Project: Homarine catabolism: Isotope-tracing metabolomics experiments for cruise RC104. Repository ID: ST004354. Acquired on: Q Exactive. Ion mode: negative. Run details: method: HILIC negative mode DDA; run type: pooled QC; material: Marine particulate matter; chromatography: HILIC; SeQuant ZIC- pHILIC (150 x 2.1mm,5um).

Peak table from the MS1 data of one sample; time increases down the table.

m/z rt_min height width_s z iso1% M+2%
181.0721 22.61 1.8e4 15 - - -
148.0617 22.61 1.7e4 6 - - -
174.0412 22.61 1.5e4 12 - - -
154.0248 22.61 1.4e4 12 - - -
218.0678 22.61 1.3e4 19 - - -
232.9236 22.64 2.3e4 10 - - -
172.9694 22.64 1.9e4 69 - - -
211.2789 22.65 4.1e4 18 - - -
212.1310 22.65 3.4e4 41 - - -
168.9601 22.65 2.5e4 16 - - -
250.9218 22.65 2.1e4 13 - - -
356.8937 22.65 1.7e4 17 - - -
61.0167 22.67 4.7e4 9 - - -
271.9004 22.67 1.5e4 13 - - -
274.9215 22.67 1.4e4 19 - - -
245.9134 22.67 1.3e4 24 - - -
262.9114 22.70 1.9e4 9 - - -
274.9445 22.70 1.8e4 85 - - -
138.9132 22.72 1.5e4 18 - - -
319.8848 22.72 1.3e4 9 - - -
208.9405 22.74 1.5e4 21 - - -
61.0264 22.74 1.5e4 21 - - -
61.0003 22.76 1.2e5 5 - - -
61.0167 22.76 6.1e4 9 - - -
100.9979 22.76 3.4e4 16 - - -
115.0288 22.76 2.4e4 23 - - -
212.2366 22.76 1.4e4 13 - - -
264.4117 22.79 1.7e4 22 - - -
211.0620 22.79 1.3e4 23 - - -
230.9541 22.79 1.3e4 24 - - -
118.0077 22.80 5.2e4 193 - - -
211.9115 22.80 2.1e4 15 - - -
280.9051 22.80 1.3e4 26 - - -
250.9218 22.83 1.9e4 6 - - -
220.9440 22.83 1.7e4 36 - - -
112.9979 22.83 1.4e4 6 - - -
134.9717 22.85 1.3e4 34 - - -
92.9999 22.85 1.3e4 8 - - -
69.0162 22.87 1.9e4 15 - - -
82.0478 22.87 1.8e4 9 - - -
126.0660 22.87 1.5e4 10 - - -
148.0142 22.87 1.4e4 18 - - -
273.9248 22.87 1.3e4 11 - - -
300.9238 22.89 1.4e4 13 - - -
192.9755 22.89 1.3e4 14 - - -
262.4133 22.91 1.8e4 8 - - -
107.0601 22.91 1.3e4 14 - - -
177.0772 22.93 6.4e4 31 - - -
211.2788 22.93 4.0e4 10 - - -
155.9992 22.93 1.9e4 34 - - -
157.0098 22.93 1.9e4 11 - - -
227.0574 22.96 1.3e4 8 - - -
318.8860 22.98 2.1e4 16 - - -
61.0254 22.98 1.8e4 38 - - -
137.0708 22.98 1.7e4 14 - - -
144.0191 23.00 1.7e4 11 - - -
199.0729 23.00 1.6e4 18 - - -
258.9106 23.00 1.5e4 14 - - -
61.0166 23.02 5.9e4 10 - - -
211.0730 23.02 1.7e4 14 - - -
195.0879 23.02 1.7e4 12 - - -
251.9206 23.02 1.5e4 16 - - -
129.0293 23.04 4.0e4 20 - - -
212.0179 23.04 3.2e4 28 - - -
212.2369 23.04 1.3e4 11 - - -
152.9824 23.06 8.2e4 60 - - -
76.9967 23.06 2.4e4 43 - - -
61.0202 23.06 1.7e4 7 - - -
151.0695 23.06 1.7e4 50 - - -
272.8995 23.06 1.5e4 15 - - -
108.0320 23.06 1.3e4 21 - - -
61.1150 23.08 1.0e5 10 - - -
192.9626 23.08 2.3e4 48 - - -
160.9532 23.08 2.2e4 20 - - -
264.9426 23.08 1.9e4 50 - - -
215.0820 23.08 1.4e4 10 - - -
211.9115 23.08 1.4e4 18 - - -
183.0668 23.12 2.5e4 40 - - -
211.0618 23.12 1.7e4 12 - - -
263.9113 23.14 3.0e4 18 - - -
112.9843 23.14 2.9e4 88 - - -
261.9128 23.14 2.5e4 22 - - -
149.0709 23.14 2.0e4 11 - - -
158.0542 23.14 1.5e4 12 - - -
99.0074 23.14 1.4e4 8 - - -
259.0944 23.14 1.4e4 14 - - -
255.2326 23.16 1.1e5 9 - - -
192.9716 23.16 8.1e4 472 - - -
61.0166 23.16 6.6e4 28 - - -
222.9293 23.16 4.1e4 113 - - -
157.0103 23.16 2.6e4 14 - - -
264.9103 23.16 2.1e4 36 - - -
138.9132 23.18 1.8e4 20 - - -
141.0293 23.21 6.8e4 27 - - -
128.0453 23.21 2.6e4 12 - - -
255.0995 23.21 1.5e4 12 - - -
162.0411 23.21 1.4e4 12 - - -
248.9649 23.23 2.3e4 86 - - -
136.9782 23.23 2.2e4 24 - - -
227.0571 23.23 2.1e4 12 - - -
112.9979 23.23 2.1e4 24 - - -
187.9297 23.23 1.5e4 13 - - -
135.9815 23.25 4.4e4 18 - - -
174.9402 23.25 4.3e4 38 - - -
164.9384 23.25 3.8e4 45 - - -
61.0364 23.25 2.4e4 16 - - -
124.0585 23.25 2.3e4 14 - - -
186.0664 23.25 1.8e4 7 - - -
108.0319 23.25 1.6e4 11 - - -
208.9492 23.27 4.5e4 44 - - -
166.0247 23.27 2.4e4 15 - - -
123.0663 23.27 1.8e4 42 - - -
94.9629 23.29 6.5e4 94 - - -
211.2789 23.29 4.2e4 24 - - -
212.8741 23.29 4.0e4 44 - - -
193.9723 23.29 2.9e4 55 - - -
116.0191 23.29 2.7e4 48 - - -
92.9585 23.29 1.7e4 15 - - -
270.0654 23.31 2.7e4 39 - - -
184.0064 23.31 2.2e4 45 - - -
92.9660 23.33 1.8e4 77 - - -
90.0178 23.33 1.4e4 16 - - -
170.0462 23.35 2.6e4 15 - - -
215.9930 23.35 2.3e4 23 - - -
158.9553 23.38 2.3e4 21 - - -
264.4118 23.38 1.8e4 28 - - -
241.0837 23.38 1.7e4 10 - - -
134.9599 23.40 4.1e4 37 - - -
174.0299 23.40 3.1e4 12 - - -
200.0934 23.40 2.7e4 15 - - -
163.0251 23.40 2.6e4 31 - - -
108.0077 23.40 1.4e4 33 - - -
102.9874 23.42 3.2e4 39 - - -
93.0172 23.42 2.0e4 44 - - -
188.0820 23.42 1.7e4 8 - - -
211.0619 23.44 2.6e4 11 - - -
218.1041 23.44 1.7e4 19 - - -
149.9616 23.46 4.6e4 72 - - -
119.0476 23.46 3.3e4 30 - - -
123.0663 23.46 2.7e4 11 - - -
136.0392 23.46 2.7e4 41 - - -
134.0541 23.46 2.0e4 37 - - -
155.0563 23.46 1.7e4 12 - - -
150.9583 23.48 6.0e4 45 - - -
125.0456 23.48 2.9e4 8 - - -
243.0995 23.48 2.0e4 27 - - -
236.0783 23.48 1.8e4 8 - - -
116.9272 23.50 5.6e4 32 - - -
215.0092 23.50 5.5e4 421 - - -
161.0346 23.50 3.1e4 13 - - -
157.0108 23.50 2.9e4 12 - - -
195.0879 23.50 2.4e4 17 - - -
171.0302 23.50 1.7e4 10 - - -
89.9795 23.52 4.8e4 28 - - -
229.0837 23.52 2.3e4 47 - - -
245.0788 23.52 1.4e4 12 - - -
173.0823 23.54 6.5e4 49 - - -
174.0775 23.54 3.7e4 24 - - -
185.0824 23.54 3.4e4 38 - - -
157.0607 23.54 2.8e4 17 - - -
231.0880 23.54 2.8e4 17 - - -
216.0521 23.54 2.6e4 8 - - -
153.0487 23.54 2.4e4 23 - - -
116.9582 23.54 2.3e4 18 - - -
76.9967 23.54 1.8e4 9 - - -
61.0165 23.56 7.6e4 16 - - -
117.0445 23.56 5.1e4 26 - - -
119.0602 23.56 4.0e4 38 - - -
208.0721 23.56 3.8e4 30 - - -
121.0588 23.56 3.0e4 27 - - -
151.0694 23.56 2.9e4 14 - - -
131.0432 23.56 2.2e4 21 - - -
214.9330 23.57 3.3e4 21 - - -
124.0585 23.57 2.7e4 17 - - -
156.9073 23.57 1.8e4 19 - - -
145.0395 23.59 2.8e4 47 - - -
172.9758 23.62 1.1e5 48 - - -
188.9535 23.62 6.9e4 22 - - -
173.9766 23.62 3.3e4 23 - - -
120.9710 23.64 9.2e4 142 - - -
98.9655 23.64 8.5e4 69 - - -
238.9481 23.64 8.1e4 27 - - -
83.9928 23.64 7.7e4 36 - - -
248.9218 23.64 3.6e4 7 - - -
111.9877 23.64 2.8e4 33 - - -
140.0534 23.64 2.7e4 15 - - -
106.0158 23.65 3.9e4 19 - - -
174.9734 23.65 3.3e4 36 - - -
169.0509 23.65 3.1e4 77 - - -
167.0645 23.65 2.4e4 16 - - -
162.0298 23.67 9.5e4 26 - - -
304.9200 23.67 4.4e4 20 - - -
228.0694 23.67 3.2e4 48 - - -
124.0266 23.67 2.9e4 28 - - -
256.9107 23.67 2.6e4 8 - - -
61.9980 23.70 4.7e4 44 - - -
280.9051 23.70 3.5e4 20 - - -
107.0601 23.70 2.7e4 15 - - -
110.0363 23.70 2.7e4 26 - - -
283.6312 23.70 2.0e4 14 - - -
